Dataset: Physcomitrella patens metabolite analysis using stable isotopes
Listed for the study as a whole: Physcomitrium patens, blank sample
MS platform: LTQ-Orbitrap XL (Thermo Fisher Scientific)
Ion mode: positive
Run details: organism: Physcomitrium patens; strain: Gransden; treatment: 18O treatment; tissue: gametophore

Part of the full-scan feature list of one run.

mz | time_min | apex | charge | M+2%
222.652 | 18.37 | 2.8e4 | - | -
353.234 | 18.37 | 2.6e4 | - | -
224.176 | 18.37 | 2.5e4 | - | -
126.103 | 18.37 | 1.9e4 | - | -
158.961 | 18.40 | 1.3e5 | 1 | -
387.129 | 18.40 | 1.3e5 | 1 | -
369.118 | 18.40 | 5.0e4 | - | -
416.302 | 18.40 | 4.5e4 | 1 | -
333.097 | 18.40 | 3.1e4 | - | -
283.155 | 18.40 | 2.7e4 | - | -
197.041 | 18.44 | 1.9e4 | - | -
165.055 | 18.50 | 5.6e4 | - | -
309.097 | 18.50 | 3.7e4 | - | -
327.107 | 18.50 | 3.1e4 | - | -
147.044 | 18.50 | 1.9e4 | - | -
171.149 | 18.54 | 1.4e5 | - | -
534.212 | 18.54 | 1.8e4 | 1 | -
578.227 | 18.58 | 3.0e4 | - | -
434.129 | 18.58 | 2.4e4 | - | -
414.314 | 18.62 | 4.1e4 | - | -
294.101 | 18.62 | 2.6e4 | - | -
408.176 | 18.62 | 1.7e4 | - | -
401.108 | 18.65 | 1.3e5 | 1 | -
383.097 | 18.65 | 3.5e4 | 1 | -
492.186 | 18.65 | 3.2e4 | 2 | -
300.199 | 18.69 | 1.1e5 | 2 | -
553.214 | 18.69 | 5.8e4 | 1 | -
310.092 | 18.69 | 4.7e4 | - | -
599.390 | 18.69 | 4.0e4 | 1 | -
572.255 | 18.69 | 3.2e4 | 1 | 16
184.961 | 18.69 | 1.9e4 | - | -
373.296 | 18.72 | 1.3e5 | 1 | -
259.202 | 18.72 | 8.3e4 | 1 | -
110.020 | 18.72 | 6.5e4 | - | -
738.280 | 18.72 | 4.1e4 | 1 | 23
377.641 | 18.72 | 2.6e4 | 2 | -
187.152 | 18.77 | 1.5e5 | 2 | -
102.091 | 18.77 | 8.8e4 | - | -
508.312 | 18.77 | 8.4e4 | 1 | 39
195.088 | 18.81 | 9.9e4 | - | -
411.150 | 18.81 | 5.9e4 | - | -
109.101 | 18.81 | 2.3e4 | - | -
307.175 | 18.81 | 2.1e4 | - | -
434.166 | 18.81 | 2.0e4 | - | -
369.644 | 18.85 | 1.6e5 | 2 | -
397.192 | 18.85 | 2.1e4 | 2 | -
396.190 | 18.85 | 1.9e4 | 2 | -
371.648 | 18.85 | 1.8e4 | 2 | -
376.223 | 18.85 | 1.7e4 | - | -
886.465 | 18.89 | 1.8e4 | 2 | -
337.212 | 18.93 | 1.5e5 | 1 | -
114.091 | 18.97 | 2.3e4 | - | -
264.267 | 18.97 | 1.7e4 | - | -
388.254 | 19.01 | 7.5e4 | 1 | -
443.170 | 19.01 | 4.2e4 | 2 | -
314.217 | 19.01 | 2.1e4 | - | -
406.747 | 19.05 | 7.6e4 | 2 | -
531.135 | 19.05 | 6.3e4 | 1 | 41
548.161 | 19.05 | 5.4e4 | 1 | 34
451.168 | 19.05 | 3.7e4 | 2 | -
174.112 | 19.05 | 2.5e4 | - | -
438.197 | 19.05 | 2.2e4 | - | -
404.155 | 19.09 | 8.4e4 | 1 | -
387.129 | 19.09 | 2.7e4 | - | -
195.065 | 19.09 | 2.4e4 | - | -
259.202 | 19.09 | 2.3e4 | - | -
249.061 | 19.09 | 2.0e4 | - | -
402.176 | 19.09 | 1.8e4 | - | -
328.103 | 19.14 | 9.6e4 | 1 | -
382.161 | 19.14 | 9.0e4 | 1 | -
756.291 | 19.14 | 8.2e4 | 1 | 62
398.166 | 19.14 | 4.9e4 | - | -
410.166 | 19.14 | 4.6e4 | 1 | 11
381.139 | 19.14 | 4.4e4 | - | -
380.653 | 19.14 | 3.5e4 | 2 | -
381.655 | 19.14 | 2.3e4 | 1 | -
363.129 | 19.14 | 2.2e4 | - | -
375.129 | 19.14 | 1.9e4 | - | -
217.097 | 19.18 | 6.7e4 | 1 | -
760.300 | 19.18 | 4.2e4 | 1 | 57
372.093 | 19.18 | 3.9e4 | - | -
358.197 | 19.18 | 3.1e4 | - | -
147.044 | 19.18 | 3.0e4 | - | -
119.107 | 19.22 | 5.9e4 | - | -
205.649 | 19.31 | 2.2e4 | - | -
167.013 | 19.31 | 2.1e4 | - | -
374.097 | 19.31 | 1.7e4 | - | -
481.229 | 19.35 | 2.6e4 | - | -
171.149 | 19.39 | 1.5e5 | - | -
102.091 | 19.39 | 9.8e4 | 1 | -
446.129 | 19.39 | 6.4e4 | 1 | 20
384.186 | 19.39 | 5.3e4 | - | -
338.145 | 19.39 | 3.8e4 | - | -
160.133 | 19.39 | 3.7e4 | - | -
411.092 | 19.39 | 3.4e4 | - | -
385.317 | 19.39 | 3.0e4 | - | -
367.160 | 19.39 | 2.2e4 | - | -
548.161 | 19.43 | 3.7e4 | 1 | 51
377.146 | 19.43 | 2.8e4 | - | -
302.269 | 19.43 | 2.4e4 | - | -
622.213 | 19.43 | 1.9e4 | - | -
250.051 | 19.43 | 1.8e4 | - | -
423.143 | 19.43 | 1.8e4 | - | -
338.135 | 19.47 | 2.6e4 | - | -
970.116 | 19.47 | 1.7e4 | 1 | -
443.170 | 19.51 | 8.8e4 | 2 | -
507.692 | 19.51 | 3.0e4 | 2 | -
410.166 | 19.51 | 3.0e4 | - | -
362.207 | 19.51 | 2.2e4 | - | -
378.649 | 19.55 | 1.2e5 | - | -
369.118 | 19.55 | 1.0e5 | 1 | -
390.140 | 19.55 | 8.7e4 | 1 | -
351.108 | 19.55 | 8.2e4 | 1 | -
394.180 | 19.55 | 6.5e4 | 1 | 13
373.113 | 19.55 | 4.4e4 | - | -
387.129 | 19.55 | 3.4e4 | - | -
592.225 | 19.55 | 2.8e4 | 1 | -
432.187 | 19.55 | 2.8e4 | - | -
319.081 | 19.55 | 2.5e4 | - | -
355.102 | 19.55 | 2.3e4 | - | -
409.111 | 19.55 | 2.0e4 | - | -
247.097 | 19.55 | 1.7e4 | - | -
545.427 | 19.63 | 7.2e4 | - | -
463.182 | 19.66 | 1.3e5 | 1 | -
199.988 | 19.66 | 1.2e5 | - | -
227.983 | 19.66 | 1.1e5 | - | -
378.202 | 19.66 | 1.0e5 | 1 | 9
111.020 | 19.66 | 8.5e4 | - | -
432.280 | 19.66 | 7.5e4 | 1 | -
274.216 | 19.66 | 5.9e4 | - | -
273.233 | 19.66 | 3.9e4 | - | -
436.171 | 19.66 | 3.5e4 | - | -
273.190 | 19.66 | 3.4e4 | - | -
273.242 | 19.66 | 3.3e4 | 2 | -
112.018 | 19.66 | 3.1e4 | - | -
184.961 | 19.66 | 1.9e4 | - | -
273.186 | 19.66 | 1.7e4 | - | -
260.258 | 19.70 | 7.3e4 | 1 | -
258.243 | 19.73 | 4.8e4 | 1 | 9
337.212 | 19.73 | 2.0e4 | - | -
413.755 | 19.77 | 5.0e4 | 2 | -
102.034 | 19.77 | 4.4e4 | - | -
395.191 | 19.77 | 2.5e4 | - | -
378.649 | 19.81 | 1.5e5 | 2 | -
552.170 | 19.81 | 1.2e5 | 1 | 10
513.124 | 19.81 | 7.4e4 | 1 | 52
535.143 | 19.81 | 7.0e4 | 1 | 8
574.271 | 19.81 | 6.0e4 | 1 | 35
380.653 | 19.81 | 3.0e4 | - | -
557.244 | 19.81 | 2.5e4 | 1 | 38
517.132 | 19.81 | 2.2e4 | 1 | -
381.655 | 19.81 | 1.8e4 | 1 | -
448.145 | 19.85 | 3.2e4 | - | -
538.213 | 19.89 | 6.6e4 | 1 | -
267.180 | 19.89 | 3.4e4 | 1 | -
284.207 | 19.89 | 3.2e4 | 1 | -
147.044 | 19.89 | 3.0e4 | - | -
301.080 | 19.93 | 4.6e4 | 1 | -
303.085 | 19.93 | 3.7e4 | - | -
299.076 | 19.93 | 3.5e4 | 1 | -
163.039 | 19.93 | 3.3e4 | - | -
165.043 | 19.93 | 3.2e4 | - | -
232.118 | 19.93 | 2.3e4 | - | -
167.047 | 19.93 | 1.8e4 | - | -
397.102 | 19.97 | 7.6e4 | 1 | -
432.139 | 19.97 | 6.3e4 | 1 | -
413.108 | 19.97 | 4.9e4 | 1 | -
450.342 | 19.97 | 3.1e4 | 1 | 35
464.191 | 19.97 | 2.5e4 | - | -
462.187 | 19.97 | 2.2e4 | - | -
472.208 | 19.97 | 2.2e4 | - | -
415.112 | 19.97 | 1.8e4 | - | -
334.176 | 19.97 | 1.7e4 | - | -
412.181 | 20.01 | 3.8e4 | - | -
822.246 | 20.01 | 3.0e4 | 1 | 64
346.132 | 20.01 | 2.3e4 | 1 | -
377.144 | 20.01 | 2.0e4 | 1 | -
112.018 | 20.05 | 2.7e4 | - | -
434.166 | 20.05 | 2.7e4 | - | -
398.202 | 20.05 | 2.1e4 | - | -
400.206 | 20.05 | 1.9e4 | - | -
363.165 | 20.05 | 1.8e4 | - | -
195.088 | 20.09 | 8.6e4 | - | -
756.291 | 20.09 | 7.3e4 | 1 | 63
340.160 | 20.09 | 6.6e4 | 1 | -
760.300 | 20.09 | 3.5e4 | 1 | 62
249.061 | 20.09 | 3.2e4 | 1 | -
159.084 | 20.09 | 2.1e4 | - | -
171.149 | 20.13 | 1.4e5 | - | -
147.044 | 20.13 | 1.4e5 | 1 | -
283.081 | 20.13 | 1.0e5 | 1 | -
285.085 | 20.13 | 8.3e4 | 1 | -
149.048 | 20.13 | 8.2e4 | - | -
193.143 | 20.13 | 6.3e4 | 1 | -
287.090 | 20.13 | 3.8e4 | - | -
446.129 | 20.13 | 3.6e4 | - | -
210.170 | 20.13 | 2.4e4 | - | -
391.532 | 20.13 | 2.3e4 | 3 | -
260.258 | 20.17 | 9.7e4 | 1 | 15
110.020 | 20.17 | 6.3e4 | - | -
